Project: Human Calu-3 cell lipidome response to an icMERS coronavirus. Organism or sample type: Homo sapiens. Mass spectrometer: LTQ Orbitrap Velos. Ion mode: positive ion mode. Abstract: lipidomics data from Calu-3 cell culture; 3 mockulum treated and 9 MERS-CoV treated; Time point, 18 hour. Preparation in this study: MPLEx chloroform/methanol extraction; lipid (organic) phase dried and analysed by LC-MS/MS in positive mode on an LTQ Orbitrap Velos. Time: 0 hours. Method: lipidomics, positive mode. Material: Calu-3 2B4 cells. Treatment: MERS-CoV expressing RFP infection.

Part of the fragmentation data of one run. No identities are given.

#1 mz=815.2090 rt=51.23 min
STRONG (> 40 %): 184.0725. MEDIUM (10–40 %): 717.4724. WEAK (≤ 10 %): 108.8894, 124.1446, 192.8097, 274.0136, 347.1577, 360.0620, 419.8504, 548.3238, 553.8784, 604.5510, 680.9649.

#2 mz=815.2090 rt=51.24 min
STRONG (> 40 %): 630.6212. MEDIUM (10–40 %): 184.0145, 628.6299, 629.6332, 674.5874, 717.5080. WEAK (≤ 10 %): 342.3789, 344.4094, 355.1271, 604.6979, 627.6949, 673.5113, 729.8593, 755.7118, 756.6129, 797.7801.

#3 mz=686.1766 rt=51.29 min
STRONG (> 40 %): 223.0629, 281.0500, 355.0684. MEDIUM (10–40 %): 184.0726, 225.0421, 266.9983, 285.0086, 299.0604, 341.0165, 429.0870. WEAK (≤ 10 %): 149.0445, 207.0316, 297.0815, 359.0269, 371.0999.

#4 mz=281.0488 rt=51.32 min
STRONG (> 40 %): 263.2109. MEDIUM (10–40 %): 245.1949, 264.2684. WEAK (≤ 10 %): 123.0562, 149.0929, 165.1282, 169.0886, 170.1168, 179.1290, 181.2152, 184.1915, 189.2015, 193.1248, 206.0626, 207.1667, 208.2405, 217.1034, 221.2299, 235.2731, 237.1273, 238.1901, 239.2419, 246.2316, 265.0028, 266.9985.

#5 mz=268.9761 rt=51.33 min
STRONG (> 40 %): 251.2045. MEDIUM (10–40 %): 186.9986, 233.1887. WEAK (≤ 10 %): 57.0189, 97.0136, 109.0810, 112.0506, 112.9964, 123.0987, 127.1053, 135.0946, 137.1556, 140.9941, 149.0794, 163.0887, 165.0584, 173.1704, 191.1480, 199.1185, 209.2032, 210.1747, 211.0196, 211.8723, 213.1298, 227.1642, 250.2004, 252.1956.

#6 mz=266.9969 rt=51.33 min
STRONG (> 40 %): 266.9987. MEDIUM (10–40 %): 224.9781. WEAK (≤ 10 %): 169.0836, 223.9775, 250.9669.

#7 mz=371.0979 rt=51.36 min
STRONG (> 40 %): 195.0354, 266.9980, 285.0085, 355.0683. MEDIUM (10–40 %): 116.9674, 281.0498. WEAK (≤ 10 %): 149.0443, 159.0140, 192.8964, 268.9490, 268.9749, 299.0610, 310.9952, 329.0067, 339.0369, 353.0428.

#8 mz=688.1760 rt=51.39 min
STRONG (> 40 %): 223.0629, 281.0500, 283.0472, 355.0685, 356.0693, 357.0665. MEDIUM (10–40 %): 184.0726, 207.0316, 224.0630, 225.0568, 266.9984, 282.0507, 285.0085, 299.0599, 300.0621, 301.0574, 341.0158, 343.0142, 430.0874, 431.0854. WEAK (≤ 10 %): 227.0384, 268.9946, 287.0056, 297.0822, 342.0174, 359.0268, 361.0245, 429.0885.

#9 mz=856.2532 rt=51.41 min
STRONG (> 40 %): 769.5403, 821.0756. MEDIUM (10–40 %): 184.0110, 357.0569, 358.0993, 359.1044.

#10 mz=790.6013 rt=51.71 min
STRONG (> 40 %): 605.5680, 649.5458, 732.6050. MEDIUM (10–40 %): 183.9531, 604.6031, 692.5062. WEAK (≤ 10 %): 603.5822, 731.8971, 772.6681.

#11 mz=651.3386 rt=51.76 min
STRONG (> 40 %): 295.2475, 321.9717, 634.3409. MEDIUM (10–40 %): 277.2393, 633.6422. WEAK (≤ 10 %): 341.3833, 595.4062, 632.4727.

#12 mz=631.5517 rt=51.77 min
STRONG (> 40 %): 345.2581, 346.2615. MEDIUM (10–40 %): 144.9735, 163.0418, 164.0471, 175.0717, 189.0777, 201.1754, 267.1862, 268.2083, 271.2091, 272.1806, 289.2030, 290.2076, 328.2511, 341.2833, 342.2863, 347.2709, 556.5731, 574.5490. WEAK (≤ 10 %): 147.0236, 159.0235, 161.0425, 177.0679, 187.0820, 327.2569, 557.5399, 613.5312.

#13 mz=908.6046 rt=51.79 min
STRONG (> 40 %): 649.6398. MEDIUM (10–40 %): 283.0106, 586.4241, 629.6811, 722.5897, 890.9476. WEAK (≤ 10 %): 287.0381, 359.2874, 364.3040, 627.6965, 630.7070, 648.7188, 651.6460, 667.6076, 723.6592, 767.3453, 848.7200, 849.5981, 850.7631, 872.8052, 890.2496, 891.7190.

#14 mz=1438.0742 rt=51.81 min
STRONG (> 40 %): 184.0726. MEDIUM (10–40 %): 124.9994, 185.0763. WEAK (≤ 10 %): 98.9836, 186.0770.

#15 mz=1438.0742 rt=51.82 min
STRONG (> 40 %): 706.6405, 732.6483. MEDIUM (10–40 %): 720.6355, 746.6682. WEAK (≤ 10 %): 707.6073, 733.6235, 889.6652, 915.6866, 1379.0802.

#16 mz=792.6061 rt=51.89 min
STRONG (> 40 %): 184.0725. MEDIUM (10–40 %): 146.9811, 609.4819, 733.4745. WEAK (≤ 10 %): 185.0762, 186.0770, 587.5032, 607.5484, 651.5244.

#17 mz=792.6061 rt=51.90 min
STRONG (> 40 %): 733.6262, 734.6617. MEDIUM (10–40 %): 607.6587. WEAK (≤ 10 %): 183.9904, 605.6136, 606.7543, 609.6371, 651.6238, 732.9391, 754.7239, 774.6053.

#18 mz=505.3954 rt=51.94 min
STRONG (> 40 %): 147.0654, 149.0441, 283.0461, 328.9616, 417.0374. MEDIUM (10–40 %): 95.0843, 96.1195, 103.0667, 123.1171, 151.0407, 171.8595, 205.1613, 221.0845, 281.0497, 282.0511, 299.0595, 343.0146, 346.9749, 371.6821, 446.2694.

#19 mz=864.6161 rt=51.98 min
STRONG (> 40 %): 540.5894, 679.6340, 806.7454. MEDIUM (10–40 %): 653.6976, 702.7354, 763.5709. WEAK (≤ 10 %): 522.6860, 651.6659, 665.6467, 722.8793, 754.6627, 805.5428, 846.7513, 847.7520.

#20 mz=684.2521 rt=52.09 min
STRONG (> 40 %): 355.0681. MEDIUM (10–40 %): 221.0835, 223.0624, 264.2672, 265.2712, 266.9977, 281.0500, 285.0087, 299.0600, 341.0164. WEAK (≤ 10 %): 147.0652, 149.0444, 207.0330, 225.0413, 239.0926, 266.2749, 282.2784, 359.0258, 371.0978, 400.9845, 415.0376, 429.0835.

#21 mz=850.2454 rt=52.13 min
STRONG (> 40 %): 355.0405, 651.5700, 815.0762. MEDIUM (10–40 %): 280.9645, 371.0731, 429.1442, 445.0536, 503.1005, 577.1182, 748.5164. WEAK (≤ 10 %): 221.8971, 222.9385, 267.0033, 296.9939, 299.0638, 341.0126, 519.1601, 593.2084, 650.6412, 665.6198, 749.5396, 752.6358, 799.1285, 813.6260.

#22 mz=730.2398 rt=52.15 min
STRONG (> 40 %): 429.0978, 430.0977, 668.1309. MEDIUM (10–40 %): 183.9628, 355.0258, 356.0489, 371.0454, 372.1019, 445.0961, 446.0973, 652.1120, 667.2214, 671.5350. WEAK (≤ 10 %): 184.9492, 281.0864, 282.0176, 296.9368, 298.1036, 519.2535, 520.2333, 577.6060, 650.5509, 665.9185, 670.6253, 672.5115, 695.6699, 696.3112, 713.6796.

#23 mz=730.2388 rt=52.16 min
STRONG (> 40 %): 184.0725. MEDIUM (10–40 %): 146.9812, 546.5093, 670.5068. WEAK (≤ 10 %): 124.9993, 147.9850, 524.4741, 544.5032, 545.5081, 547.5060, 669.4925, 671.5112.

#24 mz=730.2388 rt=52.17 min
STRONG (> 40 %): 429.1451, 667.1819, 670.6044. MEDIUM (10–40 %): 184.0428, 355.1110, 371.1396, 445.1652, 669.6133, 671.5884. WEAK (≤ 10 %): 223.1016, 281.0621, 297.1475, 341.0686, 519.1964, 546.6224, 651.1821, 664.9083, 666.1274, 667.8259, 695.1140, 712.7315.

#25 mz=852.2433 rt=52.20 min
STRONG (> 40 %): 653.6041, 817.3162. MEDIUM (10–40 %): 355.1352, 356.1534, 357.0385, 505.2015, 816.6896. WEAK (≤ 10 %): 281.0855, 283.0380, 341.2103, 371.1425, 372.1400, 373.0882, 429.0433, 430.1226, 431.1053, 445.2047, 446.1422, 447.1990, 503.1763, 504.1470, 520.2350, 521.1663, 579.1548, 651.5825, 652.6891, 793.7198, 815.7894.

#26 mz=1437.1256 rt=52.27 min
STRONG (> 40 %): 705.6476, 732.6141, 915.6368. MEDIUM (10–40 %): 706.5754, 733.5577, 916.5812. WEAK (≤ 10 %): 719.6245, 746.6362, 888.6340.

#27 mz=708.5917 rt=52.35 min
STRONG (> 40 %): 184.0727. MEDIUM (10–40 %): 185.0764, 186.0771. WEAK (≤ 10 %): 124.9995, 187.0804.

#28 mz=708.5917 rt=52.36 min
STRONG (> 40 %): 183.9841. MEDIUM (10–40 %): 184.9471, 185.9353. WEAK (≤ 10 %): 186.9839, 690.6544.

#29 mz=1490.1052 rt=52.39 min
STRONG (> 40 %): 732.6575, 758.6442. MEDIUM (10–40 %): 746.6711, 772.6574. WEAK (≤ 10 %): 915.6847, 941.8463, 1431.1420.

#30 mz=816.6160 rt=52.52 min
STRONG (> 40 %): 631.6242, 757.5574. MEDIUM (10–40 %): 183.9908, 629.7176, 630.6678, 718.5898, 758.6605. WEAK (≤ 10 %): 633.6514, 675.5857, 756.6635, 798.7835, 799.7832.
